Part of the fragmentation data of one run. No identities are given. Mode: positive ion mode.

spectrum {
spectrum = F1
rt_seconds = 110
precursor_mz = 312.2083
70.0680(25%)
71.0584(6%)
98.0601(5%)
110.0736(5%)
116.0723(9%)
126.0591(5%)
148.0536(5%)
156.0777(6%)
164.0849(5%)
169.0367(5%)
169.1378(18%)
179.1186(5%)
199.1858(6%)
208.1449(5%)
213.1259(100%)
214.1302(13%)
218.1067(5%)
224.1092(5%)
226.1174(5%)
245.1534(6%)
255.0514(5%)
260.1047(4%)
}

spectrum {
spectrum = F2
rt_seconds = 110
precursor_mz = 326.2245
70.0680(11%)
86.0976(4%)
116.0735(19%)
126.0663(5%)
143.1089(5%)
145.0444(4%)
166.0608(8%)
175.1149(4%)
183.1260(5%)
190.0301(11%)
209.1208(5%)
213.1254(100%)
214.1247(10%)
215.1362(5%)
229.1563(5%)
231.0610(6%)
231.8853(5%)
236.1364(8%)
238.1091(5%)
244.1763(4%)
266.0907(4%)
314.0643(4%)
}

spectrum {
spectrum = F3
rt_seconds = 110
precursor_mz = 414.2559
84.0460(9%)
86.0956(12%)
130.0530(16%)
143.1209(10%)
144.0788(8%)
147.0816(51%)
166.0667(8%)
172.0582(8%)
182.0995(9%)
196.1212(7%)
199.1138(7%)
203.1034(9%)
213.1258(28%)
214.1315(18%)
227.1036(24%)
240.2087(7%)
244.1304(100%)
245.1411(24%)
295.0677(7%)
299.1767(8%)
313.1500(7%)
366.1093(9%)
}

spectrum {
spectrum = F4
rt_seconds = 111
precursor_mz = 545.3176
136.0685(5%)
171.1113(7%)
183.0813(8%)
199.1062(17%)
202.1201(7%)
203.1053(12%)
212.1022(10%)
213.0887(17%)
215.1408(100%)
216.1442(19%)
227.0757(7%)
230.1152(69%)
231.1091(8%)
244.1318(9%)
252.0969(11%)
285.1598(5%)
286.1521(6%)
298.1727(7%)
316.1912(24%)
331.1650(22%)
443.4899(7%)
527.2877(5%)
}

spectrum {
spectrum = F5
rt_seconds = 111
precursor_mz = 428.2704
86.0976(12%)
116.0679(12%)
125.1092(6%)
126.0902(6%)
130.0522(12%)
141.1030(6%)
147.0759(44%)
155.0839(6%)
157.1308(13%)
183.1240(7%)
184.1523(6%)
185.0948(6%)
205.9987(6%)
217.1216(12%)
226.1512(10%)
227.1063(38%)
229.1659(8%)
235.1039(7%)
244.1329(100%)
245.1334(8%)
261.1440(6%)
301.1201(6%)
}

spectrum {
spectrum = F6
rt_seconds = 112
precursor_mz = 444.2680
70.0679(16%)
84.0459(5%)
86.0975(19%)
116.0719(4%)
128.1067(4%)
130.0486(15%)
147.0771(36%)
166.0583(4%)
169.1325(16%)
173.1313(39%)
185.1716(5%)
197.1309(8%)
201.1251(5%)
212.0990(4%)
213.0865(13%)
215.1453(4%)
227.1053(40%)
229.1161(7%)
230.1162(39%)
232.1218(4%)
244.1308(100%)
245.1345(13%)
}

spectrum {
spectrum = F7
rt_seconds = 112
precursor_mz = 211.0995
71.0691(5%)
110.0806(9%)
128.9739(4%)
141.0687(8%)
154.0774(3%)
166.1075(6%)
167.0652(6%)
168.0700(100%)
169.0735(17%)
174.0872(4%)
175.1232(4%)
179.0928(5%)
181.0801(22%)
182.0770(7%)
183.0931(24%)
184.0915(8%)
185.0701(4%)
193.0845(4%)
195.8979(4%)
196.0652(66%)
197.0722(10%)
}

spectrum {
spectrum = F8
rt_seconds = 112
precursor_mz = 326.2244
70.0663(15%)
86.0988(14%)
87.1058(6%)
98.0663(7%)
100.0199(6%)
116.0726(20%)
120.0497(14%)
121.0504(7%)
129.1042(7%)
132.0759(6%)
148.0767(6%)
160.0520(6%)
172.0471(6%)
183.1533(13%)
187.1133(6%)
190.0405(10%)
201.0972(7%)
213.1261(100%)
214.1294(15%)
229.1611(6%)
251.1068(7%)
261.1643(7%)
}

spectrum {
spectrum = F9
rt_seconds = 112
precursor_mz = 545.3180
70.0679(6%)
74.0604(6%)
119.0842(15%)
153.1058(7%)
167.1125(6%)
169.0647(6%)
181.1007(6%)
195.0789(9%)
199.1066(11%)
202.1177(6%)
212.1085(10%)
213.0888(9%)
215.1423(100%)
216.1404(14%)
230.1147(92%)
231.1124(6%)
252.1011(8%)
298.1774(8%)
303.1563(7%)
314.1365(8%)
316.1816(21%)
331.1640(20%)
}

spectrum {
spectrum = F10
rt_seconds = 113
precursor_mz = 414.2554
70.0649(5%)
73.0873(4%)
86.0975(5%)
116.0739(9%)
130.0511(8%)
143.1198(13%)
145.0750(4%)
147.0757(41%)
148.0752(5%)
171.1146(4%)
172.1534(3%)
176.0860(3%)
203.1178(3%)
213.1233(25%)
214.1317(9%)
216.1205(3%)
227.1051(23%)
229.1537(4%)
244.1299(100%)
245.1358(10%)
265.1602(4%)
328.1574(3%)
}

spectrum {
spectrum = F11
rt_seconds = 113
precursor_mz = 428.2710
101.0744(5%)
130.0513(14%)
147.0792(52%)
148.0767(7%)
157.1335(12%)
158.0986(5%)
166.0500(5%)
176.0945(5%)
183.1381(4%)
199.1136(5%)
211.1466(11%)
216.1331(4%)
217.1152(12%)
227.1064(27%)
229.1464(7%)
244.1315(100%)
245.1366(8%)
281.0912(4%)
314.1767(21%)
315.1766(5%)
325.9212(7%)
398.1099(4%)
}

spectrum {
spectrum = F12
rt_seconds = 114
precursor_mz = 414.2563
70.0672(12%)
84.0481(4%)
86.0967(11%)
101.0679(2%)
116.0700(3%)
130.0536(17%)
131.0549(3%)
143.1182(8%)
147.0772(49%)
148.0815(5%)
171.1560(5%)
173.1317(2%)
209.0928(3%)
213.1234(21%)
226.1186(3%)
227.1066(15%)
244.1305(100%)
245.1315(14%)
309.1582(2%)
}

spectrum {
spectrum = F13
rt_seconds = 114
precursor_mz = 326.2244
70.0681(9%)
71.0583(6%)
86.0974(21%)
98.0599(5%)
116.0726(8%)
149.0711(6%)
154.0694(5%)
167.1524(4%)
172.0442(9%)
181.0600(4%)
183.1517(15%)
190.0335(13%)
197.1244(10%)
211.0884(5%)
213.1256(100%)
214.1263(15%)
215.1452(8%)
229.1559(7%)
244.1719(10%)
264.1288(5%)
272.1338(4%)
286.1468(5%)
}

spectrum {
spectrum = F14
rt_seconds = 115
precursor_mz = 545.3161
86.0974(10%)
119.0809(14%)
147.0973(13%)
151.0621(14%)
153.1010(10%)
157.0984(10%)
187.1013(24%)
203.1075(31%)
215.1404(36%)
226.1230(22%)
230.1179(100%)
231.1045(16%)
243.1339(12%)
244.1324(52%)
247.1215(16%)
269.1140(13%)
283.1082(14%)
304.1323(11%)
316.1866(13%)
331.1653(13%)
332.1444(20%)
373.1708(13%)
}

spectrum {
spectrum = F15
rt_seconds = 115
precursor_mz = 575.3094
115.0879(11%)
120.0818(30%)
167.0968(9%)
195.0957(9%)
199.1045(17%)
216.1023(15%)
217.1353(89%)
218.1408(13%)
226.1293(40%)
241.0883(9%)
244.1297(38%)
245.1306(67%)
246.1379(11%)
268.0903(15%)
302.1714(10%)
314.1336(14%)
316.0323(9%)
323.1697(10%)
331.1620(65%)
332.1644(10%)
428.2137(100%)
429.2145(11%)
}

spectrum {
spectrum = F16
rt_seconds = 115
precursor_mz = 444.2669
70.0657(11%)
147.0764(31%)
152.0743(12%)
167.0865(10%)
169.1327(14%)
170.0656(13%)
173.1300(57%)
185.0960(15%)
197.1303(16%)
198.1060(11%)
201.1333(7%)
212.0990(11%)
213.0869(29%)
218.1190(7%)
227.1012(18%)
230.1131(44%)
231.0998(35%)
244.1321(100%)
245.1270(17%)
325.1621(7%)
329.1741(8%)
355.1549(7%)
}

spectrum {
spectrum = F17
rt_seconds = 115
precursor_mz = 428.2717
86.0974(8%)
98.0599(12%)
115.0841(9%)
116.0724(12%)
120.0566(8%)
138.0681(10%)
147.0816(10%)
181.0927(10%)
183.1483(41%)
199.1045(9%)
211.1457(16%)
215.1452(9%)
217.1175(100%)
218.1222(18%)
229.1559(9%)
244.1299(33%)
245.1331(11%)
274.1614(10%)
276.1612(8%)
311.2238(9%)
314.1719(81%)
386.7212(10%)
}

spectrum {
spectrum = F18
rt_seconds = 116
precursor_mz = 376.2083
70.0658(27%)
86.0974(16%)
116.0726(16%)
125.0662(15%)
129.1114(19%)
136.0774(43%)
153.1042(36%)
154.1064(22%)
155.0806(25%)
181.0964(36%)
183.0769(12%)
199.1064(17%)
221.1331(21%)
229.1562(89%)
230.1508(12%)
233.1279(53%)
239.1466(26%)
267.1393(12%)
294.1771(28%)
295.1876(14%)
312.1917(100%)
313.1984(20%)
}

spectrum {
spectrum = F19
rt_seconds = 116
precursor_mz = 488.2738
70.0628(17%)
120.0825(23%)
129.0651(8%)
147.0775(20%)
181.1005(10%)
182.0466(16%)
183.1500(13%)
199.0731(11%)
213.1258(9%)
215.1424(8%)
217.1317(49%)
227.1113(9%)
229.1539(96%)
230.1629(12%)
244.1301(100%)
245.1266(31%)
263.0710(9%)
317.1210(8%)
341.1842(91%)
342.1790(17%)
343.1855(8%)
420.4411(9%)
}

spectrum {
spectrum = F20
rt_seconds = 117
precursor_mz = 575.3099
115.0879(18%)
120.0813(34%)
195.1135(15%)
198.1202(14%)
209.0928(12%)
213.0966(9%)
216.0981(25%)
217.1328(100%)
218.1350(17%)
226.1227(26%)
244.1288(23%)
245.1317(26%)
246.1204(16%)
296.1330(9%)
314.1367(17%)
323.1738(22%)
331.1629(35%)
332.1677(9%)
342.1707(11%)
368.1663(10%)
428.2167(88%)
429.2196(21%)
}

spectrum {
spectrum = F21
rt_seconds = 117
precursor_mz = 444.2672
70.0679(15%)
86.0987(12%)
130.0532(11%)
139.0509(5%)
139.1637(5%)
147.0789(40%)
170.0656(6%)
173.1290(23%)
185.0960(11%)
185.1669(11%)
195.0811(5%)
198.1201(7%)
201.1242(7%)
211.1346(5%)
213.1246(8%)
227.1021(21%)
230.1175(10%)
231.1005(38%)
244.1306(100%)
245.1308(13%)
263.1013(5%)
328.1456(5%)
}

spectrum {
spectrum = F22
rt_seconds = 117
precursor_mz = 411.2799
70.0637(7%)
71.0690(3%)
72.0805(3%)
97.0841(3%)
116.0729(12%)
136.0757(3%)
143.1202(3%)
147.0781(12%)
171.1513(14%)
197.1269(3%)
199.0775(3%)
204.9659(4%)
213.1244(100%)
214.1250(7%)
215.1337(3%)
227.1053(3%)
244.1293(21%)
266.0798(2%)
286.1036(3%)
344.1307(2%)
367.1461(2%)
373.1548(3%)
}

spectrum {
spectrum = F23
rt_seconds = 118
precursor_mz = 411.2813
70.0663(6%)
116.0727(15%)
171.1501(13%)
199.1478(5%)
213.1251(100%)
214.1296(9%)
}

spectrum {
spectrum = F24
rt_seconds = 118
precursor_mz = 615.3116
129.1050(4%)
139.0902(2%)
150.0603(8%)
181.0995(3%)
195.1159(3%)
209.0946(9%)
213.1233(3%)
215.1336(3%)
222.1224(8%)
223.1237(2%)
227.1054(4%)
240.1362(9%)
244.1365(3%)
247.1130(100%)
248.1135(16%)
249.1139(6%)
286.1404(7%)
323.1742(3%)
351.1684(10%)
369.1777(22%)
386.1531(2%)
466.2274(3%)
}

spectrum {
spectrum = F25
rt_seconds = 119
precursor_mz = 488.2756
70.0674(16%)
84.0458(10%)
86.0974(11%)
120.0826(22%)
130.0511(7%)
147.0736(10%)
182.0477(27%)
197.1280(11%)
212.0988(7%)
213.1212(7%)
215.1358(7%)
217.1330(65%)
223.0699(7%)
227.1149(7%)
229.1555(100%)
241.0948(7%)
244.1351(46%)
245.1295(28%)
246.0492(6%)
247.1190(7%)
341.1843(52%)
342.1831(9%)
}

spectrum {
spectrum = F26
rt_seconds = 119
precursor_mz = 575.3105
70.0678(7%)
120.0828(34%)
185.0959(13%)
195.1197(12%)
198.1333(10%)
201.1241(12%)
216.1053(11%)
217.1317(44%)
218.1293(10%)
225.1213(7%)
226.1199(45%)
244.1232(12%)
245.1300(59%)
246.1247(10%)
315.1445(8%)
327.1188(13%)
331.1579(44%)
334.1653(8%)
341.1692(13%)
428.2138(100%)
429.2224(17%)
442.2439(8%)
}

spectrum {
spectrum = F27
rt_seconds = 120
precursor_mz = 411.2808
70.0675(12%)
72.0833(4%)
116.0716(12%)
171.1486(9%)
197.1311(2%)
199.1447(3%)
213.1258(100%)
214.1280(15%)
215.1455(2%)
}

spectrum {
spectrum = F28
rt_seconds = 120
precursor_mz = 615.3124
70.0673(4%)
129.1033(11%)
150.0581(8%)
181.1053(4%)
195.1079(2%)
209.0935(8%)
222.1252(6%)
223.1206(2%)
229.1533(3%)
240.1353(13%)
247.1131(100%)
248.1171(13%)
249.1093(6%)
258.1137(3%)
286.1411(2%)
323.1744(3%)
351.1683(9%)
368.1531(3%)
369.1767(16%)
370.1752(3%)
376.1582(3%)
466.2235(5%)
}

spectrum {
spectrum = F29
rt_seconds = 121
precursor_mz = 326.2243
70.0667(12%)
71.0745(4%)
86.0964(14%)
116.0734(9%)
150.0924(4%)
174.1294(5%)
183.1476(15%)
190.0369(15%)
201.1109(3%)
209.0931(4%)
212.0714(3%)
213.1247(100%)
214.1260(5%)
215.1384(15%)
217.1183(4%)
229.1571(6%)
230.1608(3%)
233.1487(4%)
240.1395(4%)
241.1480(3%)
251.1272(3%)
288.0912(3%)
}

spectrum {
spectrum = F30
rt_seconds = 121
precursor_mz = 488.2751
70.0680(16%)
102.0588(13%)
113.1272(10%)
120.0813(14%)
125.0735(9%)
130.0566(23%)
147.0806(15%)
167.1114(10%)
181.0996(10%)
183.1503(12%)
195.1166(18%)
217.1338(72%)
218.1384(11%)
227.0974(11%)
229.0970(11%)
229.1595(28%)
241.0879(9%)
244.1320(100%)
245.1321(27%)
258.1152(18%)
341.1874(95%)
467.1667(10%)
}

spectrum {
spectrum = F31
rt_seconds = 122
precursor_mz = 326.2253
70.0650(15%)
86.0961(10%)
98.0632(7%)
103.0576(3%)
110.0688(7%)
116.0745(25%)
120.0427(3%)
146.0307(6%)
172.0447(6%)
183.1528(12%)
185.1611(5%)
190.0349(6%)
207.1069(4%)
209.0930(4%)
211.1389(4%)
212.1455(3%)
212.9982(3%)
213.1270(100%)
214.1275(8%)
215.1404(6%)
229.1543(6%)
277.0581(4%)
}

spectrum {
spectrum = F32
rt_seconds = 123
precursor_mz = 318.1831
84.0820(35%)
86.0975(15%)
102.0958(16%)
115.0811(10%)
116.0747(10%)
120.0829(22%)
125.0734(11%)
130.0721(20%)
147.1099(11%)
153.1030(20%)
173.1268(16%)
201.1309(18%)
203.1219(12%)
217.1323(14%)
226.1555(16%)
227.1216(46%)
244.1649(32%)
255.1141(11%)
262.0632(12%)
283.1495(11%)
300.1713(100%)
301.1743(32%)
}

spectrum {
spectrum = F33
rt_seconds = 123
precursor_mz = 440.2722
86.0967(12%)
116.0728(9%)
167.0799(23%)
169.1360(10%)
183.1524(28%)
184.1085(28%)
195.0801(10%)
196.0651(18%)
211.1443(40%)
212.1056(100%)
213.1078(40%)
229.1574(34%)
230.1193(18%)
244.1645(8%)
255.1123(8%)
264.1393(7%)
307.1891(8%)
308.1594(10%)
325.1914(13%)
326.1794(8%)
327.1722(30%)
328.1690(10%)
}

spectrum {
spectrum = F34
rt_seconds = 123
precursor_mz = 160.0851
79.0507(24%)
89.0437(28%)
90.0449(31%)
91.0577(50%)
95.0504(24%)
105.0470(46%)
117.0593(100%)
118.0677(98%)
120.0427(28%)
130.0570(45%)
132.0528(33%)
133.0813(22%)
142.0660(29%)
145.0520(54%)
}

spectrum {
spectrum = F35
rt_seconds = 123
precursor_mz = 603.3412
136.0780(7%)
147.0792(39%)
168.0684(7%)
169.1345(17%)
197.1296(17%)
215.1458(8%)
227.1087(8%)
229.1534(5%)
233.1302(5%)
234.1325(10%)
244.1312(100%)
245.1341(18%)
326.1729(10%)
342.1805(6%)
360.1954(9%)
403.9046(5%)
405.1610(6%)
407.1984(9%)
408.2015(5%)
415.9315(5%)
423.2035(5%)
504.2505(5%)
}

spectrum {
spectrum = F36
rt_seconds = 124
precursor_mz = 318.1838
70.0669(12%)
84.0819(37%)
120.0823(18%)
125.0730(20%)
129.1055(15%)
130.0708(15%)
147.1099(13%)
153.1035(22%)
158.0642(11%)
160.0782(10%)
181.1016(20%)
182.0562(10%)
203.1199(11%)
226.1602(8%)
227.1214(33%)
244.1640(26%)
245.1723(13%)
254.1387(9%)
255.1194(20%)
256.1192(10%)
300.1715(100%)
302.1842(9%)
}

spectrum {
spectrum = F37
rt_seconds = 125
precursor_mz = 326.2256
70.0662(23%)
72.0774(4%)
85.0539(4%)
86.0974(4%)
116.0738(12%)
146.0258(7%)
165.1314(4%)
166.0664(4%)
180.1178(4%)
181.0972(4%)
183.1492(49%)
184.1520(6%)
185.1653(10%)
190.0328(9%)
209.1147(4%)
211.1415(9%)
213.1247(100%)
214.1301(17%)
215.1388(17%)
227.0574(5%)
229.1555(11%)
277.1723(4%)
}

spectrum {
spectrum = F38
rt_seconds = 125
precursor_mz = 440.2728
110.0235(16%)
117.0724(15%)
129.1007(15%)
167.0863(20%)
171.0783(15%)
183.1562(22%)
187.1046(18%)
196.0633(33%)
211.1462(66%)
212.1045(100%)
213.1009(23%)
227.1085(39%)
229.1543(96%)
230.1174(36%)
249.1109(14%)
251.1471(21%)
304.3691(16%)
310.1402(37%)
325.1161(15%)
326.2155(33%)
327.1738(16%)
339.2062(14%)
}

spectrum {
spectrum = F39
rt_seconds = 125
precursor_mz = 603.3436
70.0675(4%)
101.0744(2%)
130.0504(3%)
136.0770(3%)
147.0792(11%)
169.1358(8%)
197.1300(28%)
227.1085(8%)
233.1300(8%)
244.1316(100%)
245.1342(10%)
246.1364(3%)
261.1274(6%)
262.1128(2%)
314.1754(2%)
326.1746(4%)
342.1789(2%)
360.1943(4%)
407.1921(9%)
457.2431(4%)
489.2373(3%)
504.2457(6%)
}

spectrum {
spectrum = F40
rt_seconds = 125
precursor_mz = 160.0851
77.0406(38%)
90.0448(24%)
95.0476(31%)
105.0535(26%)
115.0606(29%)
117.0602(76%)
118.0700(100%)
130.0691(50%)
132.0831(27%)
158.0906(17%)
}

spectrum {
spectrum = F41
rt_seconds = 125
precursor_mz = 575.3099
120.0841(20%)
195.1136(10%)
198.1275(20%)
215.1387(16%)
216.1006(10%)
217.1323(94%)
218.1322(23%)
226.1206(56%)
230.1128(18%)
244.1355(22%)
245.1294(56%)
249.0908(14%)
314.1427(20%)
331.1632(59%)
332.1761(12%)
341.1812(16%)
342.1907(12%)
410.2087(12%)
428.2124(100%)
429.2188(36%)
470.2231(12%)
473.8161(11%)
}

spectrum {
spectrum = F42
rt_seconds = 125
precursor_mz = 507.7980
182.0959(13%)
191.0837(21%)
207.1232(17%)
213.1283(15%)
217.1197(100%)
237.1235(20%)
266.1268(21%)
272.1484(14%)
279.1389(14%)
300.1601(14%)
314.1740(52%)
315.1706(24%)
319.6801(16%)
322.1693(16%)
327.1651(17%)
345.1636(39%)
346.1462(14%)
363.1776(68%)
364.1832(18%)
473.2248(20%)
474.2079(31%)
476.2667(14%)
}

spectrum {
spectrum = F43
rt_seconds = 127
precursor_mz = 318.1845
84.0829(20%)
103.0547(6%)
125.0751(16%)
126.0734(8%)
136.0908(6%)
147.1138(24%)
148.1156(9%)
153.0995(39%)
160.1086(6%)
181.0995(18%)
203.1201(28%)
213.0843(6%)
217.1354(12%)
226.1558(6%)
227.1209(34%)
228.1282(13%)
244.1675(22%)
245.1637(7%)
255.1175(16%)
273.1023(6%)
300.1722(100%)
301.1772(17%)
}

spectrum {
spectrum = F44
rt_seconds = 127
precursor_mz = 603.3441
70.0664(4%)
136.0774(5%)
147.0779(15%)
169.1347(9%)
197.1294(21%)
198.1324(2%)
227.1036(6%)
233.1295(8%)
244.1327(100%)
245.1345(10%)
261.1264(5%)
360.1946(8%)
407.1951(11%)
504.2486(7%)
}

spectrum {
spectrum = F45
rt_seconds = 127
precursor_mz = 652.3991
180.1142(3%)
181.0979(4%)
183.1522(4%)
207.0991(3%)
208.1103(10%)
209.0937(6%)
211.1452(8%)
217.1192(27%)
226.1227(4%)
276.1726(5%)
296.1626(3%)
314.1742(100%)
315.1746(11%)
321.1963(4%)
322.1805(12%)
339.2049(19%)
391.2390(3%)
419.2329(3%)
427.2560(4%)
436.2627(4%)
634.3609(8%)
635.3619(4%)
}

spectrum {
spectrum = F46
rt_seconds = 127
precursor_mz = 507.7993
138.0683(18%)
181.0959(14%)
191.0857(50%)
199.1124(23%)
213.1234(14%)
217.1211(100%)
218.1251(16%)
235.1235(14%)
237.1165(41%)
266.1280(49%)
314.1721(73%)
315.1777(15%)
327.1580(22%)
328.1816(15%)
328.6799(26%)
345.1702(26%)
346.1518(30%)
363.1819(27%)
448.2701(14%)
473.2363(14%)
474.2120(47%)
477.2659(14%)
}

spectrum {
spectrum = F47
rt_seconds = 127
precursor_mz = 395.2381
70.0642(16%)
110.0738(55%)
123.0563(13%)
136.0759(10%)
155.0938(93%)
168.1264(9%)
176.0822(10%)
181.1060(13%)
196.0765(9%)
217.1207(18%)
218.1381(15%)
221.1053(28%)
229.1562(10%)
245.1208(13%)
249.0976(19%)
266.1239(100%)
267.1269(19%)
300.1475(13%)
314.1756(19%)
328.1661(12%)
334.1922(12%)
335.1920(10%)
}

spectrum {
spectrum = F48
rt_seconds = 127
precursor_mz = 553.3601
130.0518(4%)
147.0802(11%)
148.0778(4%)
169.1407(3%)
183.1520(13%)
197.1311(10%)
201.1154(4%)
211.1460(32%)
212.1061(8%)
213.1292(4%)
226.1355(3%)
227.1065(11%)
229.1559(10%)
235.0863(5%)
244.1320(100%)
245.1327(6%)
246.1441(5%)
311.2129(4%)
350.2236(3%)
440.2383(7%)
531.8932(4%)
533.3053(3%)
}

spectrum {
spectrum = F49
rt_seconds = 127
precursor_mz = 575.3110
120.0824(34%)
169.1196(13%)
181.1096(18%)
195.1190(15%)
197.1278(13%)
217.1362(78%)
226.1217(31%)
230.1184(15%)
231.1212(17%)
234.1070(23%)
244.1402(43%)
245.1286(94%)
246.1423(16%)
312.1806(14%)
313.1584(19%)
314.1477(16%)
315.1384(16%)
331.1668(54%)
332.1502(17%)
341.1815(15%)
419.2271(13%)
428.2124(100%)
}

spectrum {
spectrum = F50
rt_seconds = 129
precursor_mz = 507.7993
70.0675(18%)
110.0724(30%)
180.1181(10%)
181.0984(11%)
183.1493(9%)
191.0849(19%)
208.1122(17%)
209.0941(16%)
217.1205(100%)
218.1180(10%)
246.1272(10%)
266.1265(25%)
314.1751(47%)
315.1744(13%)
328.1840(21%)
345.1710(22%)
346.1529(20%)
363.1786(29%)
446.2195(14%)
473.2265(10%)
474.2112(36%)
491.2364(15%)
}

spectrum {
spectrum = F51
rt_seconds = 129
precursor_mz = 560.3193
86.0966(5%)
140.0722(4%)
168.0693(3%)
185.0932(4%)
199.1107(4%)
203.1059(34%)
204.1058(2%)
211.1447(3%)
217.1203(100%)
218.1222(14%)
231.1008(65%)
232.1019(6%)
245.1155(6%)
330.2047(6%)
}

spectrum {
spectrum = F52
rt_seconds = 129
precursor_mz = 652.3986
180.1127(3%)
181.0998(3%)
183.1495(4%)
199.1064(2%)
208.1100(11%)
209.0950(9%)
211.1474(7%)
213.1255(3%)
217.1196(28%)
218.1256(5%)
226.1207(5%)
276.1718(5%)
296.1628(2%)
314.1744(100%)
315.1768(10%)
321.1927(7%)
322.1782(9%)
339.2058(16%)
427.2531(4%)
436.2634(4%)
634.3586(8%)
635.3706(4%)
}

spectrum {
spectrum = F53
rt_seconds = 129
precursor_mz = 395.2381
70.0685(12%)
84.0460(14%)
110.0716(100%)
155.0981(38%)
156.1016(11%)
181.0922(12%)
183.1490(18%)
199.1112(27%)
208.1290(8%)
209.1004(11%)
217.1223(47%)
220.1196(11%)
238.1301(12%)
249.1014(36%)
258.1553(19%)
266.1262(93%)
267.1327(19%)
268.1062(8%)
314.1659(14%)
321.1980(10%)
334.1890(11%)
363.1783(10%)
}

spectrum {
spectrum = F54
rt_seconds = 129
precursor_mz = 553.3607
70.0662(3%)
98.0601(3%)
147.0780(9%)
169.1355(7%)
183.1493(15%)
184.1084(7%)
196.0628(4%)
201.1289(4%)
211.1436(26%)
212.1053(20%)
213.1223(4%)
217.1152(3%)
227.1100(3%)
229.1537(9%)
230.1159(10%)
231.1142(4%)
244.1312(100%)
245.1342(10%)
310.2084(8%)
327.1704(9%)
328.1659(4%)
343.1897(4%)
}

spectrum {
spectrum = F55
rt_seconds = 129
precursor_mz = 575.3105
120.0823(24%)
136.0834(8%)
195.1138(8%)
216.1048(9%)
217.1316(92%)
226.1200(34%)
227.0995(10%)
230.1191(8%)
231.1191(14%)
234.1061(10%)
244.1503(11%)
245.1290(35%)
246.1412(15%)
266.1218(24%)
313.1492(8%)
314.1483(9%)
323.1715(10%)
331.1650(45%)
332.1678(13%)
358.1647(9%)
428.2125(100%)
429.2130(14%)
}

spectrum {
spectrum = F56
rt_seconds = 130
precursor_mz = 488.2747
70.0668(30%)
120.0847(54%)
126.0520(13%)
147.0772(20%)
195.1180(13%)
209.0931(10%)
217.1356(61%)
218.1318(11%)
223.1004(10%)
226.1270(9%)
229.1115(9%)
238.1091(9%)
244.1324(79%)
245.1281(56%)
246.1400(9%)
263.1460(13%)
298.1412(9%)
317.1555(10%)
327.8807(9%)
341.1853(100%)
342.1852(30%)
414.1270(9%)
}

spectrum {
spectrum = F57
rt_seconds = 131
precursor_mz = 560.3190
70.0650(5%)
86.0963(9%)
120.0846(5%)
140.0701(7%)
158.0826(5%)
159.0791(5%)
169.0985(10%)
183.1452(5%)
185.0907(5%)
203.1060(45%)
204.1072(6%)
217.1201(100%)
218.1258(14%)
219.1276(6%)
229.1613(6%)
231.1015(76%)
232.1008(4%)
244.1351(6%)
245.1154(25%)
246.1281(5%)
316.1685(6%)
330.2130(6%)
}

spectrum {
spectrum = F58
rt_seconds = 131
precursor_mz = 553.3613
70.0689(4%)
86.0975(2%)
147.0758(16%)
148.0781(2%)
169.1307(2%)
183.1494(14%)
184.1608(2%)
196.0657(2%)
211.1446(39%)
212.1082(5%)
227.1035(8%)
229.1534(5%)
230.1125(2%)
235.1186(3%)
244.1308(100%)
245.1324(9%)
246.1350(2%)
292.2014(2%)
310.2119(6%)
343.1999(6%)
440.2513(3%)
}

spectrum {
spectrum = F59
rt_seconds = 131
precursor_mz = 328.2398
70.0681(37%)
72.0794(6%)
86.1003(5%)
98.0649(5%)
116.0696(15%)
138.0941(6%)
165.1099(6%)
167.1262(7%)
169.1376(13%)
181.1049(12%)
183.1523(29%)
192.0807(6%)
207.1018(8%)
208.1093(16%)
209.0930(8%)
211.1440(9%)
215.1408(62%)
216.1397(9%)
229.1564(100%)
230.1580(17%)
276.1675(8%)
306.0842(6%)
}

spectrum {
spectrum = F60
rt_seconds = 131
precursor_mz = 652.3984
181.1021(8%)
191.0864(4%)
208.1092(9%)
209.0974(12%)
211.1440(5%)
217.1206(34%)
226.1197(6%)
229.1164(4%)
244.1352(3%)
276.1755(7%)
296.1564(4%)
314.1713(100%)
315.1725(14%)
321.1881(10%)
322.1799(19%)
339.2039(22%)
391.2353(5%)
420.2323(5%)
427.2496(7%)
436.2397(5%)
634.3555(14%)
635.3759(4%)
}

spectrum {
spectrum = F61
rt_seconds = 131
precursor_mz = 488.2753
70.0679(8%)
120.0843(35%)
126.0550(13%)
132.0979(9%)
147.0790(19%)
188.0474(9%)
195.1123(8%)
197.1310(14%)
211.1482(8%)
214.1275(9%)
216.1424(9%)
217.1351(46%)
227.1094(9%)
233.1291(9%)
243.1357(10%)
244.1333(100%)
245.1253(68%)
256.1054(9%)
275.1282(9%)
279.1391(14%)
300.1142(9%)
341.1817(99%)
}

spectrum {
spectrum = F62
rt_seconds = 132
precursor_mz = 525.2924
70.0680(8%)
86.0984(3%)
130.0521(5%)
147.0786(24%)
169.0580(2%)
187.1075(3%)
199.1142(3%)
211.1467(5%)
217.1296(3%)
226.1281(5%)
227.1040(12%)
244.1321(100%)
245.1332(18%)
254.1588(2%)
314.1784(5%)
523.1989(3%)
}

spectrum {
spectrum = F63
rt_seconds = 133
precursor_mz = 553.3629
70.0662(2%)
147.0787(12%)
169.1325(2%)
183.1519(12%)
211.1462(21%)
212.1470(3%)
227.1060(5%)
244.1332(100%)
245.1343(10%)
292.2080(3%)
310.2147(4%)
343.1995(3%)
}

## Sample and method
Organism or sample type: Pseudomonas aeruginosa
Acquired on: microTOF LC
Sample: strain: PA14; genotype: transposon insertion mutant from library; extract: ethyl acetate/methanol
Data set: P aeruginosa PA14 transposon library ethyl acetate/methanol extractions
